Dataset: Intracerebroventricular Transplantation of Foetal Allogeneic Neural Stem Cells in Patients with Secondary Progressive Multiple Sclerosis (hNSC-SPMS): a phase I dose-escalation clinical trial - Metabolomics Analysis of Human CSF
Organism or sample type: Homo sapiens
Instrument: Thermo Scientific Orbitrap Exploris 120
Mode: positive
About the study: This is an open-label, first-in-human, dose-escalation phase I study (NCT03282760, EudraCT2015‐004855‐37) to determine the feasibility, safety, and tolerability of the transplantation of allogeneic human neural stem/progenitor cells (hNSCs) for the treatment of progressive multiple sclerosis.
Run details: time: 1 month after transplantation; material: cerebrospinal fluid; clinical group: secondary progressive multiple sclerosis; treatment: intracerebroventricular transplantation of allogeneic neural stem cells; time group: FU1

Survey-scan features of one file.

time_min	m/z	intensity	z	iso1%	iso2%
0.68	312.7823	4.4e6	-	-	-
0.68	316.7764	4.3e6	-	-	-
0.68	138.9065	3.8e6	-	-	-
0.68	490.6525	3.7e6	-	-	-
0.68	370.7409	3.5e6	-	-	-
0.68	488.6553	2.9e6	-	-	-
0.68	428.6996	2.5e6	-	-	-
0.68	140.9035	2.4e6	-	-	-
0.68	376.7321	2.4e6	-	-	-
0.68	548.6112	2.3e6	-	-	-
0.68	492.6495	2.3e6	-	-	-
0.68	550.6082	2.0e6	-	-	-
0.68	606.5698	1.9e6	-	-	-
0.68	200.8592	1.8e6	-	-	-
0.68	608.5669	1.6e6	-	-	-
0.68	318.7734	1.6e6	-	-	-
0.68	260.8148	1.4e6	-	-	-
0.68	188.1757	1.3e6	-	-	-
0.68	604.5728	1.3e6	-	-	-
0.68	486.6583	1.2e6	-	-	-
0.68	272.7946	1.1e6	-	-	-
0.68	494.6465	9.0e5	-	-	-
0.68	666.5257	8.7e5	-	-	-
0.68	448.6677	8.6e5	-	-	-
0.68	436.6878	8.4e5	-	-	-
0.68	446.6706	8.4e5	-	-	-
0.68	610.5638	8.3e5	-	-	-
0.68	147.0764	2.0e7	1	5	-
0.68	196.1179	1.6e7	1	7	-
0.68	169.0583	9.2e6	1	4	-
0.68	191.0402	6.5e6	1	4	-
0.68	374.7350	5.8e6	-	-	-
0.68	175.1189	5.7e6	1	6	-
0.68	130.0499	5.3e6	-	-	-
0.68	219.0265	3.2e6	-	-	-
0.68	434.6907	3.0e6	-	-	-
0.68	546.6141	1.9e6	-	-	-
0.68	782.4426	1.7e6	-	-	-
0.68	780.4457	1.6e6	-	-	-
0.68	248.9989	1.5e6	-	-	-
0.68	784.4396	1.4e6	-	-	-
0.68	670.7161	1.3e6	-	-	-
0.68	388.7120	1.3e6	-	-	-
0.68	188.1393	1.3e6	-	-	-
0.68	668.7189	1.1e6	-	-	-
0.68	552.6053	9.8e5	-	-	-
0.68	151.0478	9.6e5	-	-	-
0.68	390.7091	9.6e5	-	-	-
0.68	306.9576	9.4e5	-	-	-
0.68	152.0318	8.6e5	-	-	-
0.68	778.4486	8.4e5	-	-	-
0.68	672.7131	8.0e5	-	-	-
0.69	203.0525	7.1e7	1	6	1
0.69	104.1071	2.7e7	1	5	-
0.69	205.0681	6.9e6	-	-	-
0.69	383.1160	4.1e6	-	-	-
0.69	318.9699	4.0e6	-	-	-
0.69	494.8429	3.8e6	-	-	-
0.69	376.9285	3.1e6	1	8	93
0.69	175.0576	2.9e6	-	-	-
0.69	320.9669	2.7e6	1	5	16
0.69	492.8459	2.4e6	-	-	-
0.69	496.8398	2.3e6	1	5	32
0.69	120.0656	1.2e6	-	-	-
0.69	380.9226	1.0e6	-	-	-
0.69	610.7601	9.8e5	-	-	-
0.69	552.8016	8.9e5	-	-	-
0.69	612.7571	8.8e5	-	-	-
0.69	114.0663	3.7e7	1	4	1
0.69	162.1124	2.7e7	-	-	-
0.69	227.1251	1.7e7	1	8	-
0.69	136.0482	4.9e6	-	-	-
0.69	144.0655	1.0e6	-	-	-
0.69	261.0112	8.5e5	-	-	-
0.70	132.0768	2.5e7	1	5	1
0.70	74.0601	1.3e7	1	2	-
0.70	181.0083	2.2e6	-	-	-
0.70	154.0587	2.0e6	-	-	-
0.70	249.1071	1.3e6	-	-	-
0.70	121.0721	3.8e6	-	-	-
0.71	198.0873	9.4e5	-	-	-
0.71	215.0161	2.7e7	-	-	-
0.71	204.1230	2.1e7	-	-	-
0.71	236.9981	1.2e7	-	-	-
0.71	132.1019	1.2e7	1	6	-
0.71	118.0864	1.1e7	1	5	6
0.71	144.1019	6.3e6	1	8	-
0.71	229.1546	4.2e6	-	-	-
0.71	130.0500	4.1e6	-	-	-
0.71	247.0424	4.1e6	1	7	3
0.71	160.1332	3.7e6	-	-	-
0.71	169.0356	3.6e6	-	-	-
0.71	221.0032	2.9e6	-	-	-
0.71	261.0581	2.8e6	1	8	-
0.71	262.1285	2.4e6	-	-	-
0.71	150.0583	1.6e6	-	-	-
0.71	86.0966	1.4e6	-	-	-
0.71	384.1150	1.1e6	1	15	-
0.71	159.0277	1.0e6	-	-	-
0.71	165.0546	1.0e6	-	-	-
0.71	282.1196	9.0e5	-	-	-
0.71	144.9822	8.7e5	-	-	-
0.71	166.0862	4.9e6	1	10	-
0.72	80.9479	1.9e6	-	-	-
0.80	172.9563	2.8e6	1	4	32
0.87	172.9770	1.1e6	1	4	-
0.90	169.0356	1.4e6	-	-	-
0.90	150.0583	1.8e6	-	-	-
0.91	215.0161	3.2e7	1	7	1
0.91	287.9801	8.8e6	1	7	6
0.91	438.9806	5.1e6	1	14	11
0.91	210.0608	3.1e6	-	-	-
0.91	129.0184	1.3e6	-	-	-
0.91	137.0459	1.2e6	-	-	-
0.91	437.9730	1.2e6	-	-	-
0.91	153.0407	1.0e6	1	10	-
0.92	177.1022	7.8e6	1	11	-
0.92	182.0811	7.3e6	1	10	-
0.92	130.0500	2.4e6	1	6	-
0.92	371.1013	1.8e6	-	-	-
0.92	165.0546	1.5e6	1	10	-
0.92	242.9825	8.8e5	1	7	-
0.95	172.9770	9.6e5	1	5	-
0.96	331.2844	1.6e6	-	-	-
0.99	86.0966	9.4e5	-	-	-
1.00	132.1020	6.4e6	1	7	-
1.12	463.1308	8.4e5	1	31	-
1.38	90.5260	8.2e5	-	-	-
1.45	166.0863	4.1e6	1	10	1
1.47	77.9988	1.0e6	-	-	-
1.53	87.0042	1.4e6	-	-	-
1.56	159.9692	1.5e6	-	-	-
1.66	158.9613	3.6e6	1	4	-
1.66	99.5124	2.9e6	-	-	-
1.66	100.5101	1.1e6	-	-	-
1.66	186.9562	1.1e6	-	-	-
1.74	384.1151	2.0e6	1	16	-
1.77	121.9663	1.5e6	-	-	-
1.77	123.9645	9.6e5	-	-	-
1.78	185.1284	3.2e6	1	9	-
1.78	207.1104	1.8e6	1	10	-
1.78	205.0971	1.5e7	1	13	-
1.78	188.0706	1.2e7	1	11	-
1.79	181.0720	8.4e6	1	8	-
1.79	432.0473	1.1e6	-	-	-
1.79	74.0965	1.9e6	-	-	-
1.79	95.0606	2.5e6	1	4	-
1.80	247.1441	2.3e6	1	14	-
1.80	269.1261	9.4e5	-	-	-
1.81	130.1592	2.9e6	1	8	-
1.82	90.0085	9.4e5	-	-	-
1.83	256.0151	1.7e8	1	10	63
1.83	246.1238	2.8e7	1	14	-
1.83	260.0091	1.8e7	-	-	-
1.83	241.2036	2.5e6	2	27	-
1.83	99.0138	1.8e6	-	-	-
1.83	98.5122	3.0e7	-	-	-
1.83	195.0877	1.1e7	-	-	-
1.83	232.1081	8.1e6	-	-	-
1.83	268.1056	7.6e6	1	15	-
1.83	254.0902	4.0e6	-	-	-
1.83	114.0915	1.1e6	-	-	-
1.83	737.6204	8.1e5	-	-	-
1.84	74.0964	1.9e6	-	-	-
1.84	197.1284	8.4e5	-	-	-
1.85	156.1019	5.1e6	-	-	-
1.85	180.1019	1.5e6	-	-	-
1.87	89.5069	1.6e7	-	-	-
1.87	97.5146	1.8e6	-	-	-
1.87	211.1441	1.7e6	-	-	-
1.88	113.9638	6.2e6	-	-	-
1.88	403.2328	5.5e6	1	22	-
1.88	131.9744	1.2e6	-	-	-
1.88	329.1596	8.3e5	-	-	-
1.89	171.0992	2.4e6	-	-	-
1.89	118.5278	1.3e6	-	-	-
1.89	99.0139	1.8e6	-	-	-
1.89	90.0085	1.1e6	-	-	-
1.89	110.0202	2.9e7	-	-	-
1.89	189.1022	2.3e7	1	12	-
1.89	154.9902	5.8e6	-	-	-
1.89	211.0842	9.3e5	-	-	-
1.89	88.5092	9.1e5	-	-	-
1.92	109.0226	1.9e6	-	-	-
1.94	182.9851	1.1e7	1	5	5
1.94	141.9587	4.6e6	1	3	-
1.94	110.5218	2.4e6	-	-	-
1.94	159.9692	1.4e6	-	-	-
1.94	167.0554	7.8e6	1	4	7
1.94	149.0449	6.4e6	1	4	7
1.94	190.0714	4.1e6	1	6	6
1.94	111.0204	4.0e6	-	-	-
1.94	520.3401	2.7e6	1	28	6
1.94	112.0181	1.6e6	-	-	-
1.94	168.0550	8.6e5	-	-	-
1.96	185.1148	5.4e6	1	6	-
1.96	163.1329	1.1e6	1	9	-
1.97	145.9855	9.4e5	-	-	-
1.98	425.2148	1.8e6	-	-	-
1.98	114.0735	1.2e7	1	5	4
